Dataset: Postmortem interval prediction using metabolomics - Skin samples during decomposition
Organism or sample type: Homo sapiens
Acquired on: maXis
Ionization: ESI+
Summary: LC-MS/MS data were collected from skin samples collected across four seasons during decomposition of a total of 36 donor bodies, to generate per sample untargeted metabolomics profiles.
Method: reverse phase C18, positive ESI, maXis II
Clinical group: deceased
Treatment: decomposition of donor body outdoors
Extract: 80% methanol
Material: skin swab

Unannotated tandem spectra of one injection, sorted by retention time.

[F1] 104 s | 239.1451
* 163.0745 <100>
* 117.0912 <90>
* 89.0626 <57>
* 177.1151 <48>
* 123.1024 <40>
* 175.0655 <40>
* 221.1487 <36>
* 116.0388 <34>
* 105.0383 <32>
* 161.1264 <31>
* 211.9482 <31>
* 133.0900 <30>
* 130.0625 <25>
* 224.1357 <25>
* 165.0799 <23>
* 133.0571 <23>
* 164.0821 <22>
* 134.0778 <18>

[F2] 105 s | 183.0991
* 183.0968 <100>
* 166.0492 <36>
* 118.9393 <19>
* 141.9394 <17>
* 165.0611 <16>
* 137.0949 <16>
* 165.1019 <14>
* 110.0582 <13>
* 156.1384 <10>
* 165.0861 <7>
* 178.1529 <5>
* 140.9535 <3>

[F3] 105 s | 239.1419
* 133.0845 <100>
* 163.0735 <90>
* 105.0343 <56>
* 137.1303 <33>
* 177.1062 <27>
* 85.0636 <26>
* 223.0558 <26>
* 117.0939 <24>
* 229.0359 <22>
* 197.0883 <21>
* 205.0403 <20>
* 151.1002 <18>
* 195.1240 <18>
* 211.1198 <12>
* 217.0362 <8>
* 205.0896 <8>
* 114.0898 <5>

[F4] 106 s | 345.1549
* 345.1518 <100>
* 163.0729 <98>
* 156.0789 <51>
* 105.0332 <38>
* 164.0794 <30>
* 110.0703 <26>
* 190.0870 <18>
* 163.0480 <18>
* 164.0490 <11>
* 106.0313 <10>
* 198.0858 <7>
* 116.0731 <6>
* 104.9972 <5>
* 130.1035 <5>
* 115.0897 <5>
* 259.2000 <5>
* 145.0263 <4>
* 148.0811 <4>
* 157.0891 <4>
* 274.1710 <4>
* 102.0887 <4>
* 125.0838 <4>

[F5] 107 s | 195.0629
* 195.0657 <100>
* 89.0577 <31>
* 162.0641 <26>
* 179.1388 <24>
* 97.0341 <23>
* 178.1060 <23>
* 177.1158 <21>
* 176.2185 <8>
* 165.1214 <7>
* 154.1384 <6>

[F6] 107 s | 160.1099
* 141.0892 <100>
* 113.0954 <37>
* 97.9662 <35>
* 84.0879 <32>
* 86.0618 <32>
* 95.0745 <29>
* 129.0467 <26>
* 130.0829 <22>
* 91.0179 <19>

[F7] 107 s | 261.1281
* 261.1263 <100>
* 202.1432 <4>
* 184.1307 <3>
* 244.1453 <2>
* 161.0707 <2>
* 259.0953 <1>
* 212.1236 <1>
* 182.0818 <1>
* 185.1366 <1>
* 179.1099 <1>
* 88.0165 <1>
* 181.0805 <1>
* 162.9725 <1>
* 225.0735 <1>
* 198.1509 <1>
* 182.1578 <1>
* 208.1328 <1>
* 243.1100 <1>
* 197.0996 <1>
* 242.0738 <1>
* 256.1958 <1>
* 90.0943 <1>

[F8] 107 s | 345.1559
* 163.0759 <100>
* 345.1553 <95>
* 156.0757 <34>
* 110.0722 <33>
* 164.0755 <23>
* 105.0340 <20>
* 190.0888 <16>
* 327.1472 <10>
* 343.1326 <9>
* 111.0765 <7>
* 148.0782 <7>
* 210.0854 <7>
* 164.0529 <6>
* 227.1097 <6>
* 297.0258 <6>
* 192.0744 <6>
* 210.0572 <6>
* 240.1746 <6>
* 282.1435 <5>
* 106.0470 <5>
* 328.1732 <5>
* 83.0587 <5>

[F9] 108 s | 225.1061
* 107.0448 <100>
* 171.0729 <83>
* 167.1176 <78>
* 165.1391 <66>
* 168.0981 <65>
* 105.0357 <61>
* 189.0446 <60>
* 160.0756 <55>
* 209.1629 <54>
* 149.0642 <50>
* 207.1369 <50>
* 180.1026 <48>
* 159.9572 <47>
* 76.0237 <45>
* 190.1171 <42>
* 191.0019 <40>
* 141.9568 <26>
* 140.8520 <12>

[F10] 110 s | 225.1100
* 217.0713 <100>
* 138.0646 <89>
* 208.1554 <69>
* 107.0504 <64>
* 207.0890 <62>
* 151.1112 <61>
* 111.0452 <56>
* 165.0874 <51>
* 179.0209 <51>
* 196.0884 <51>
* 219.0317 <50>
* 219.0562 <47>
* 179.1066 <46>

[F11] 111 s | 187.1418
* 187.1442 <100>
* 163.1099 <11>
* 169.1332 <10>
* 83.0474 <8>
* 124.1206 <6>
* 82.0694 <6>
* 126.0741 <6>
* 95.0865 <5>
* 141.0866 <5>
* 152.1077 <5>
* 158.0490 <5>
* 168.1040 <4>
* 138.0449 <4>
* 126.1297 <3>

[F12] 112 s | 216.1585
* 198.1387 <100>
* 172.1200 <91>
* 165.0399 <85>
* 199.0775 <84>
* 144.0909 <81>
* 170.0918 <79>
* 100.0778 <76>
* 98.0638 <73>
* 114.0536 <73>
* 151.0784 <72>
* 181.0872 <72>
* 172.0777 <66>
* 155.0634 <60>
* 177.1678 <57>
* 107.0506 <55>
* 170.1438 <55>
* 199.0478 <42>

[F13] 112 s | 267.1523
* 182.0455 <100>
* 160.0945 <81>
* 91.0467 <79>
* 225.0836 <79>
* 175.0722 <72>
* 95.0673 <67>
* 248.1386 <62>
* 245.0532 <58>
* 180.1511 <53>
* 251.1423 <53>
* 151.0692 <52>
* 230.0786 <52>
* 250.1316 <48>
* 139.1133 <44>
* 229.0591 <42>
* 265.2007 <37>
* 250.1557 <36>
* 244.0648 <31>

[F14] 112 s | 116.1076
* 116.1070 <100>
* 115.0670 <17>
* 116.0331 <11>
* 116.3857 <4>
* 115.7402 <3>
* 115.2329 <2>

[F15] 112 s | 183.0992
* 183.0989 <100>
* 159.9745 <19>
* 123.0833 <14>
* 138.0564 <14>
* 85.0996 <13>
* 173.9872 <11>
* 125.0280 <11>
* 97.0628 <11>
* 143.0697 <10>
* 113.0539 <9>
* 170.0610 <8>
* 127.0740 <8>
* 165.0571 <7>
* 131.9665 <7>
* 154.1000 <7>
* 179.1574 <7>
* 138.0876 <6>
* 165.0436 <6>
* 133.0262 <5>
* 165.0900 <5>

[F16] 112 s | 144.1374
* 144.1342 <100>
* 121.1064 <15>
* 100.1064 <9>
* 122.0235 <9>
* 126.1311 <9>
* 127.0985 <4>

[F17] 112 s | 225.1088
* 225.1115 <100>
* 207.0844 <17>
* 86.0787 <13>
* 120.0736 <12>
* 183.0557 <12>
* 115.0761 <11>
* 182.0924 <10>
* 167.1060 <10>
* 164.0683 <9>
* 190.0820 <8>
* 197.0811 <8>
* 171.0779 <7>
* 208.0959 <6>
* 189.1593 <3>

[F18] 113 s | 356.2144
* 356.2159 <100>
* 296.1913 <15>
* 95.0602 <8>
* 297.1971 <7>
* 339.1902 <6>
* 274.1654 <5>
* 278.1775 <5>
* 223.0928 <5>
* 201.1591 <5>
* 226.0292 <5>
* 282.1374 <5>
* 250.0776 <4>
* 106.0332 <4>
* 173.0678 <4>
* 188.0280 <4>
* 294.2147 <4>
* 293.0826 <4>
* 182.1479 <4>
* 275.1524 <4>
* 245.0483 <4>
* 162.0843 <3>
* 225.0750 <3>

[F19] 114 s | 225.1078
* 165.0714 <100>
* 189.1492 <72>
* 159.9382 <64>
* 166.1217 <60>
* 165.0957 <57>
* 95.0801 <55>
* 209.0744 <55>
* 178.0817 <50>
* 126.0201 <48>
* 182.0676 <46>
* 143.0720 <43>
* 105.0251 <42>
* 115.0710 <41>
* 208.1332 <40>
* 165.0093 <34>
* 173.1364 <34>
* 207.1175 <34>
* 82.8845 <30>
* 191.1042 <26>
* 173.8900 <21>
* 118.0577 <20>
* 206.2199 <17>

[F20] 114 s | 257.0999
* 257.0967 <100>
* 255.2592 <15>
* 127.0787 <14>
* 157.0047 <14>
* 111.1183 <13>
* 127.1107 <12>
* 196.0791 <12>
* 107.0459 <12>
* 105.0296 <11>
* 118.0857 <11>
* 239.1305 <11>
* 249.0515 <11>
* 191.0240 <11>
* 125.1001 <10>
* 193.0656 <10>
* 221.1360 <10>
* 106.0388 <10>
* 221.0692 <10>
* 163.0546 <10>
* 180.0965 <10>
* 229.0007 <10>
* 234.9874 <10>

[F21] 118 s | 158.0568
* 141.0892 <100>
* 85.0694 <28>
* 140.0980 <23>
* 139.0780 <20>
* 97.0658 <19>
* 150.0710 <8>

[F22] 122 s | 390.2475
* 190.1435 <100>
* 172.1307 <19>
* 190.0933 <11>
* 191.1506 <7>
* 233.0710 <6>
* 112.1130 <4>
* 196.1250 <4>
* 184.1263 <4>
* 199.0569 <4>
* 208.0963 <3>
* 109.1053 <3>
* 175.1201 <3>
* 330.1604 <3>
* 233.0396 <3>
* 318.1531 <3>
* 166.1194 <3>
* 182.1615 <3>
* 188.0859 <3>
* 191.1134 <3>
* 355.2379 <3>
* 95.0882 <3>
* 176.0826 <3>

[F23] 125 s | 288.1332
* 288.1307 <100>
* 286.1503 <19>
* 235.0495 <17>
* 156.0783 <15>
* 243.1253 <13>
* 286.1877 <12>
* 169.0755 <11>
* 213.0381 <10>
* 110.0706 <10>
* 230.1059 <10>
* 188.0724 <9>
* 156.1308 <9>
* 163.0733 <9>
* 187.0877 <8>
* 217.0402 <8>
* 200.1369 <8>
* 251.1400 <8>
* 286.1274 <8>
* 199.0897 <8>
* 252.1449 <8>
* 111.0001 <7>
* 172.1341 <7>

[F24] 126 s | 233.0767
* 233.0764 <100>
* 172.1326 <19>
* 216.1507 <15>
* 187.1339 <6>
* 104.0322 <2>
* 156.1430 <2>
* 198.0719 <2>
* 196.1196 <2>
* 196.1368 <2>
* 136.1024 <2>
* 173.1394 <2>
* 154.1213 <2>
* 217.1535 <2>
* 137.0992 <2>
* 179.1033 <2>
* 199.0695 <2>
* 186.1470 <1>
* 191.0301 <1>
* 198.1456 <1>

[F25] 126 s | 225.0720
* 225.0717 <100>
* 125.0774 <28>
* 167.0313 <23>
* 120.0853 <21>
* 125.0181 <21>
* 208.0835 <20>
* 208.1364 <19>
* 165.9941 <18>
* 207.0969 <17>
* 164.0199 <16>
* 179.1194 <13>
* 223.0958 <12>
* 209.1421 <12>
* 209.0649 <10>
* 166.1239 <9>
* 153.9549 <9>
* 182.0625 <8>
* 206.1112 <5>

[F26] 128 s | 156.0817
* 110.0699 <100>
* 112.1080 <36>
* 110.1056 <33>
* 126.9569 <31>
* 109.1016 <28>
* 112.0585 <25>
* 113.1138 <25>
* 83.0422 <24>
* 111.0814 <20>
* 118.0399 <6>

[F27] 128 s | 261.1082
* 244.1569 <100>
* 229.0764 <89>
* 146.0386 <88>
* 242.1264 <82>
* 169.0472 <78>
* 186.1196 <78>
* 86.0962 <71>
* 245.1647 <69>
* 187.1503 <62>
* 214.1417 <62>
* 116.0635 <57>
* 91.0592 <56>
* 208.0961 <56>
* 226.1134 <55>
* 157.0720 <54>
* 161.1299 <53>
* 182.1122 <51>
* 90.0431 <50>
* 235.0131 <48>
* 212.0644 <47>
* 216.1625 <46>
* 147.9989 <42>

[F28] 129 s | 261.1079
* 261.1067 <100>
* 209.1253 <10>
* 214.1429 <10>
* 146.0437 <9>
* 242.1550 <8>
* 97.0644 <7>
* 121.0591 <6>
* 120.0826 <6>
* 112.0849 <6>
* 182.0878 <6>
* 171.0494 <6>
* 216.1290 <6>
* 130.0483 <6>
* 117.9965 <6>
* 155.1113 <5>
* 182.1328 <5>
* 196.1027 <5>
* 165.1209 <5>
* 149.0707 <5>
* 112.0195 <5>
* 131.0847 <5>
* 243.1452 <4>

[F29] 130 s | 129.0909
* 129.0888 <100>
* 111.0797 <85>
* 83.0807 <33>
* 112.0880 <17>

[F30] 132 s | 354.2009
* 354.2013 <100>
* 319.1662 <14>
* 337.1640 <10>
* 318.1764 <9>
* 325.1847 <8>
* 307.1641 <7>
* 288.1712 <5>
* 223.0833 <5>
* 319.1119 <5>
* 236.1483 <4>
* 326.1977 <4>
* 207.0383 <4>
* 121.0764 <4>
* 311.1519 <4>
* 336.1885 <4>
* 193.0859 <3>
* 166.0600 <3>
* 209.1294 <3>
* 318.1409 <3>
* 167.0880 <3>
* 185.0659 <3>
* 245.0289 <3>

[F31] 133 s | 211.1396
* 211.1431 <100>
* 149.0608 <66>
* 165.1379 <13>
* 105.0323 <12>
* 193.1346 <11>
* 149.0355 <8>
* 194.1314 <8>
* 183.1008 <7>
* 150.0554 <7>
* 95.0877 <6>
* 149.0956 <6>
* 193.0953 <5>
* 112.0892 <5>
* 195.1595 <5>
* 193.1098 <5>
* 167.0623 <5>
* 182.9918 <5>
* 123.1164 <4>
* 153.0807 <4>
* 106.0344 <4>
* 178.9765 <3>
* 164.0822 <3>

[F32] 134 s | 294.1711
* 294.1704 <100>
* 230.1739 <24>
* 202.1429 <15>
* 212.1622 <9>
* 105.0368 <8>
* 170.1543 <5>
* 292.1716 <5>
* 231.1759 <4>
* 234.1505 <4>
* 184.1276 <3>
* 142.1230 <3>
* 171.1571 <3>
* 235.1593 <2>
* 138.1262 <2>
* 213.1693 <2>
* 203.1455 <2>
* 172.1357 <2>
* 216.1411 <2>
* 232.1443 <2>
* 122.0607 <2>
* 152.1395 <2>
* 104.9995 <2>

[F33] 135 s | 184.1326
* 167.1104 <100>
* 166.1260 <92>
* 153.0521 <75>
* 167.0688 <60>
* 137.0603 <57>
* 159.9711 <56>
* 97.9646 <39>
* 79.0468 <38>
* 123.0767 <36>
* 133.0015 <36>
* 125.0439 <33>
* 165.0768 <33>
* 168.1482 <32>
* 99.0065 <29>
* 168.0661 <29>
* 125.0570 <28>
* 177.0215 <28>
* 149.0667 <27>
* 140.1011 <25>
* 139.0736 <24>
* 110.0604 <24>
* 165.1373 <24>

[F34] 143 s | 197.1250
* 133.1008 <100>
* 151.0707 <100>
* 151.1202 <100>
* 179.0730 <84>
* 97.0640 <83>
* 138.0569 <68>
* 124.9890 <63>
* 135.0844 <61>
* 178.1161 <61>
* 133.0592 <59>
* 181.0965 <54>
* 181.8248 <25>

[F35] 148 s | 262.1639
* 262.1642 <100>
* 243.1348 <15>
* 201.1379 <3>
* 244.1383 <3>
* 200.1259 <3>
* 226.1431 <3>
* 125.0997 <2>
* 184.1343 <2>
* 130.0449 <2>
* 218.1240 <2>
* 202.1398 <2>
* 197.1253 <2>
* 107.0856 <1>
* 172.1297 <1>
* 97.1037 <1>
* 145.0815 <1>
* 163.1166 <1>
* 210.1318 <1>
* 174.1183 <1>
* 144.1050 <1>
* 182.1223 <1>
* 201.0924 <1>

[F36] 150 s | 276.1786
* 276.1762 <100>
* 198.1512 <28>
* 257.0970 <21>
* 178.1240 <18>
* 107.0455 <18>
* 257.1397 <15>
* 118.0714 <15>
* 244.1510 <14>
* 241.1711 <13>
* 189.0999 <13>
* 270.1175 <13>
* 216.1573 <12>
* 118.0559 <12>
* 189.0486 <12>
* 128.1155 <11>
* 197.0935 <11>
* 241.1457 <11>
* 196.1416 <11>
* 239.1166 <11>
* 160.0548 <11>
* 257.0742 <10>
* 163.0750 <10>

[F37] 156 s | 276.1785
* 276.1771 <100>
* 184.1304 <14>
* 226.1386 <13>
* 274.1970 <7>
* 244.1564 <6>
* 258.1546 <6>
* 173.0982 <5>
* 257.1283 <5>
* 191.1077 <5>
* 163.1133 <5>
* 223.0945 <4>
* 259.1696 <4>
* 102.0568 <4>
* 223.1256 <4>
* 214.1674 <4>
* 186.1124 <4>
* 240.0856 <3>
* 115.1169 <3>
* 208.1307 <3>
* 241.1178 <3>
* 182.1577 <3>
* 240.1510 <3>

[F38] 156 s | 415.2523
* 133.0780 <100>
* 173.0913 <81>
* 413.1800 <75>
* 413.2206 <75>
* 196.0993 <75>
* 241.1051 <75>
* 209.1117 <68>
* 202.1088 <65>
* 186.1461 <57>
* 209.0800 <57>
* 177.1064 <53>
* 261.0922 <52>
* 215.0631 <51>
* 212.1334 <50>
* 313.1320 <50>
* 187.1078 <49>
* 271.0270 <49>
* 271.1073 <49>
* 326.1617 <49>
* 256.2038 <48>
* 295.2083 <48>
* 290.1153 <48>

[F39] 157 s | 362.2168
* 360.1982 <100>
* 174.0720 <33>
* 362.2170 <25>
* 128.0705 <20>
* 156.0643 <18>
* 163.0735 <17>
* 360.1403 <11>
* 229.1174 <7>
* 175.0802 <5>
* 360.0695 <4>
* 314.1913 <4>
* 244.1598 <4>
* 101.0617 <4>
* 246.1701 <4>
* 302.1895 <4>
* 202.1443 <4>
* 343.2213 <4>
* 228.1557 <4>
* 188.0891 <3>
* 316.1958 <3>
* 157.0740 <3>
* 315.2055 <3>

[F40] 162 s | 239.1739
* 239.1737 <100>
* 221.1647 <15>
* 195.0977 <5>
* 163.0647 <4>
* 222.1722 <2>
* 105.0303 <2>
* 220.1186 <2>
* 95.0874 <2>
* 231.0528 <2>
* 235.0653 <2>
* 136.0715 <1>
* 221.1008 <1>
* 221.1215 <1>
* 220.9808 <1>
* 116.0617 <1>
* 169.0787 <1>
* 194.1720 <1>
* 196.1035 <1>
* 197.0831 <1>
* 222.1282 <1>
* 222.1466 <1>
* 170.0549 <1>

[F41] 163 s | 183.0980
* 183.0993 <100>
* 167.0652 <5>
* 167.1094 <5>
* 95.0893 <4>
* 105.0508 <4>
* 166.9794 <4>
* 97.0652 <4>
* 165.0645 <3>
* 136.0786 <3>
* 138.0286 <3>
* 125.0292 <3>
* 177.9862 <3>
* 136.0624 <3>
* 137.0961 <2>
* 123.1261 <1>

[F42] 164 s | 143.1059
* 125.0956 <100>
* 97.1016 <91>
* 143.1048 <59>
* 125.0709 <16>
* 126.0933 <13>
* 107.0862 <10>
* 97.0642 <6>
* 108.0877 <5>
* 126.0682 <5>
* 98.1041 <5>
* 95.0854 <5>
* 87.0457 <3>
* 104.8778 <3>

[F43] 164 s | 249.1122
* 213.1133 <100>
* 231.1227 <79>
* 185.1186 <69>
* 195.1017 <68>
* 159.0794 <35>
* 233.0684 <32>
* 187.0716 <28>
* 167.1030 <26>
* 231.0948 <21>
* 186.1244 <21>
* 121.1054 <20>
* 212.1421 <20>
* 189.1022 <19>
* 231.0567 <19>
* 232.1364 <17>
* 230.0793 <17>
* 212.0222 <16>
* 201.0544 <15>
* 105.0290 <15>
* 204.0513 <15>
* 153.1115 <15>
* 188.0832 <15>

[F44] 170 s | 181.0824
* 181.0821 <100>
* 97.0291 <11>
* 81.0728 <6>
* 121.1035 <5>
* 154.1120 <4>
* 97.9546 <4>
* 105.0654 <4>
* 98.0202 <4>
* 105.0303 <4>

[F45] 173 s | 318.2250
* 318.2239 <100>
* 258.2016 <21>
* 240.1942 <19>
* 259.2061 <6>
* 282.1998 <5>
* 300.2167 <4>
* 241.1899 <2>
* 184.1294 <2>
* 149.0622 <2>
* 144.1032 <2>
* 256.2334 <1>
* 238.2192 <1>
* 301.1428 <1>
* 316.2075 <1>
* 226.1384 <1>
* 257.2284 <1>
* 158.1201 <1>
* 301.2216 <1>
* 200.1196 <1>
* 283.2060 <1>
* 256.1954 <1>
* 275.0643 <1>

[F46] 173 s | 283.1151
* 283.1154 <100>
* 281.1365 <17>
* 265.1584 <15>
* 247.1314 <14>
* 265.2592 <14>
* 112.0719 <12>
* 163.0731 <11>
* 245.0506 <10>
* 237.0244 <10>
* 249.1658 <10>
* 264.1200 <10>
* 238.1488 <9>
* 207.1039 <9>
* 248.1769 <9>
* 266.1512 <8>
* 109.1037 <8>
* 231.0976 <8>
* 142.1261 <8>
* 171.1267 <8>
* 182.0316 <7>
* 221.1508 <7>
* 240.1698 <7>

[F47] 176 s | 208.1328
* 138.0924 <100>
* 105.0740 <86>
* 107.0740 <74>
* 121.0537 <74>
* 163.0890 <72>
* 131.0871 <66>
* 97.0645 <63>
* 138.0725 <56>
* 116.8662 <56>
* 103.0512 <54>
* 190.1579 <54>
* 191.0573 <54>
* 95.0823 <53>
* 139.0739 <53>
* 155.0799 <52>
* 105.0337 <45>
* 151.1126 <42>
* 83.0516 <40>
* 121.0253 <38>
* 149.1020 <38>
* 173.1280 <38>
* 123.0780 <37>

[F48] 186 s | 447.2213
* 189.1123 <100>
* 259.1210 <34>
* 261.1104 <18>
* 241.1054 <17>
* 171.0975 <14>
* 125.0947 <14>
* 195.1083 <8>
* 190.1110 <8>
* 445.2564 <8>
* 428.1848 <7>
* 216.1938 <6>
* 239.2084 <6>
* 242.1131 <6>
* 258.1111 <6>
* 257.1047 <6>
* 428.2265 <6>
* 189.0429 <5>
* 336.2228 <5>
* 445.2042 <5>
* 215.1283 <5>
* 188.1215 <5>
* 153.0928 <5>

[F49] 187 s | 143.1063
* 125.0973 <100>
* 143.1034 <65>
* 97.0992 <37>
* 98.0705 <8>
* 98.1042 <8>
* 126.1029 <7>
* 107.0530 <5>
* 96.0891 <5>
* 125.9105 <4>

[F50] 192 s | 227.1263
* 227.1249 <100>
* 181.1221 <51>
* 209.1152 <51>
* 191.1065 <34>
* 163.1094 <27>
* 135.1172 <14>
* 93.0699 <14>
* 173.0947 <13>
* 186.1810 <12>
* 167.1055 <10>
* 211.0987 <10>
* 139.1127 <9>
* 185.1158 <8>
* 121.0960 <8>
* 131.0858 <7>
* 192.1123 <7>
* 145.0948 <7>
* 168.1675 <6>
* 97.0661 <5>
* 121.0673 <5>
* 81.0681 <5>
* 127.0471 <5>

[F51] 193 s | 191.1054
* 191.1026 <100>
* 173.0958 <40>
* 99.0798 <17>
* 84.0949 <15>
* 172.1038 <15>
* 145.1042 <13>
* 112.0739 <13>
* 157.0760 <13>
* 105.0716 <12>
* 118.0756 <10>
* 109.0339 <9>
* 121.0996 <9>
* 145.0867 <9>
* 164.1135 <9>
* 174.0953 <9>
* 119.0711 <8>
* 108.0508 <7>
* 106.9906 <6>
* 118.0035 <5>

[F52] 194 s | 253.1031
* 253.1033 <100>
* 99.0775 <13>
* 251.1876 <12>
* 97.1042 <11>
* 211.0730 <11>
* 235.1481 <11>
* 151.0358 <11>
* 211.0948 <11>
* 192.1459 <10>
* 231.0550 <9>
* 154.0500 <9>
* 157.1199 <9>
* 235.1731 <9>
* 191.0692 <8>
* 147.1161 <8>
* 165.1461 <8>
* 236.0997 <8>
* 207.1056 <7>
* 208.1210 <7>
* 167.0684 <7>
* 237.0902 <7>
* 210.0793 <7>

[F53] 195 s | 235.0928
* 235.0900 <100>
* 233.0814 <8>
* 95.0782 <2>
* 201.7646 <2>
* 233.0426 <2>
* 137.0794 <2>
* 226.0922 <2>
* 170.1188 <1>
* 217.1592 <1>
* 105.0692 <1>
* 188.1438 <1>
* 201.0879 <1>
* 167.0943 <1>
* 199.1328 <1>
* 195.0887 <1>
* 217.1933 <1>
* 219.0122 <1>
* 224.0715 <1>
* 212.1367 <1>
* 173.1210 <1>
* 203.1343 <1>

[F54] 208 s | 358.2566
* 358.2556 <100>
* 172.1325 <66>
* 163.0758 <42>
* 154.1240 <20>
* 356.2484 <20>
* 216.1606 <19>
* 246.1280 <17>
* 144.1399 <17>
* 200.1978 <15>
* 342.2657 <14>
* 340.2006 <13>
* 356.1988 <13>
* 200.1523 <12>
* 173.1377 <12>
* 342.1750 <12>
* 129.0751 <12>
* 130.1200 <11>
* 342.2263 <11>
* 169.0872 <11>
* 222.1452 <9>
* 323.1844 <9>
* 221.1198 <9>

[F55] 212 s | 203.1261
* 203.1244 <100>
* 185.1188 <24>
* 93.0630 <17>
* 139.1041 <14>
* 184.1271 <13>
* 187.1251 <10>
* 167.1122 <10>
* 121.1001 <8>
* 186.0662 <7>
* 90.0525 <7>
* 132.1040 <7>
* 124.0753 <7>
* 128.1338 <7>
* 95.0689 <6>
* 184.1065 <6>
* 173.0429 <5>
* 86.0953 <5>
* 153.0297 <2>

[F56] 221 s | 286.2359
* 286.2325 <100>
* 100.1117 <68>
* 227.1261 <58>
* 228.1232 <18>
* 269.0349 <17>
* 139.0726 <17>
* 267.1982 <17>
* 158.1181 <16>
* 188.1199 <16>
* 112.0713 <15>
* 153.1316 <15>
* 250.1798 <15>
* 169.0776 <15>
* 109.0263 <15>
* 209.0957 <14>
* 268.1930 <14>
* 270.2047 <14>
* 140.0779 <14>
* 228.1457 <13>
* 141.0191 <13>
* 127.0839 <12>
* 225.1666 <12>

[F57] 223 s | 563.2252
* 365.1355 <100>
* 337.0987 <98>
* 366.1367 <25>
* 338.1088 <24>
* 367.2076 <19>
* 560.3460 <18>
* 249.1091 <17>
* 561.2976 <15>
* 351.2040 <14>
* 560.3071 <14>
* 335.1865 <9>
* 252.1521 <9>
* 244.1596 <9>
* 237.1078 <8>
* 158.0955 <8>
* 178.1160 <8>
* 339.1417 <8>
* 367.1309 <7>
* 237.1589 <7>
* 88.0390 <7>
* 218.1682 <7>
* 349.1825 <7>

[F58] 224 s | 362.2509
* 362.2481 <100>
* 360.2679 <74>
* 172.1348 <48>
* 163.0766 <27>
* 174.1467 <21>
* 182.1158 <17>
* 173.1159 <17>
* 155.1083 <16>
* 164.0764 <15>
* 360.1997 <15>
* 244.1584 <15>
* 246.1691 <13>
* 342.2238 <12>
* 109.0949 <10>
* 155.0715 <10>
* 196.1301 <9>
* 189.1089 <9>
* 250.1441 <9>
* 100.0416 <9>
* 246.1480 <9>
* 215.1215 <9>
* 251.1638 <8>

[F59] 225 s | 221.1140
* 221.1140 <100>
* 147.1097 <6>
* 139.0841 <6>
* 204.1174 <6>
* 95.0578 <6>
* 105.0705 <5>
* 193.1132 <5>
* 163.1068 <5>
* 180.1299 <5>
* 188.1304 <5>
* 122.0584 <4>
* 215.0047 <4>
* 207.0190 <4>
* 147.0844 <4>
* 185.1277 <4>
* 201.0471 <4>
* 219.2675 <3>

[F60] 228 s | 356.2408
* 356.2410 <100>
* 338.2352 <21>
* 354.2310 <20>
* 354.1941 <14>
* 339.1827 <13>
* 322.1986 <12>
* 296.2171 <11>
* 244.1445 <9>
* 338.1910 <8>
* 184.1252 <7>
* 200.1283 <7>
* 340.2423 <7>
* 312.2421 <7>
* 247.1389 <6>
* 339.2352 <6>
* 227.1270 <6>
* 127.1067 <6>
* 197.0612 <6>
* 337.1536 <6>
* 156.1379 <5>
* 340.1966 <5>
* 203.1068 <5>

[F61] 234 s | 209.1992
* 209.1988 <100>
* 149.0566 <24>
* 105.0342 <11>
* 93.0690 <5>
* 191.1039 <5>
* 141.0942 <3>
* 109.1000 <3>
* 163.1101 <3>
* 175.8556 <2>
* 119.0871 <2>
* 192.0969 <2>
* 167.0862 <2>
* 127.0768 <2>
* 167.1475 <2>
* 173.0945 <2>
* 192.1414 <2>
* 105.0103 <2>
* 193.1418 <2>
* 111.0738 <1>
* 191.1402 <1>
* 206.0058 <1>
* 111.0561 <1>

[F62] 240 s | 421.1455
* 421.1432 <100>
* 257.1325 <17>
* 419.2954 <8>
* 419.2201 <7>
* 229.1401 <5>
* 419.2631 <5>
* 419.1885 <5>
* 418.2315 <5>
* 226.1427 <4>
* 327.2008 <4>
* 233.0840 <4>
* 258.1340 <4>
* 307.0967 <3>
* 401.2252 <3>
* 333.1863 <3>
* 334.2009 <3>
* 255.1370 <3>
* 213.1475 <3>
* 250.1011 <3>
* 290.0893 <3>
* 302.1942 <3>
* 185.1138 <3>

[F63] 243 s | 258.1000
* 163.0768 <100>
* 105.0323 <78>
* 164.0797 <73>
* 258.1022 <43>
* 240.1276 <39>
* 215.0178 <37>
* 241.1824 <34>
* 240.1508 <32>
* 160.9919 <31>
* 191.0630 <25>
* 197.1480 <23>
* 239.1628 <23>
* 106.0378 <19>
* 181.1573 <18>
* 165.0842 <18>
* 179.0042 <18>
* 239.1206 <17>
* 197.0122 <16>
* 240.0924 <15>
* 240.1930 <15>
* 241.1481 <13>
* 185.0640 <13>
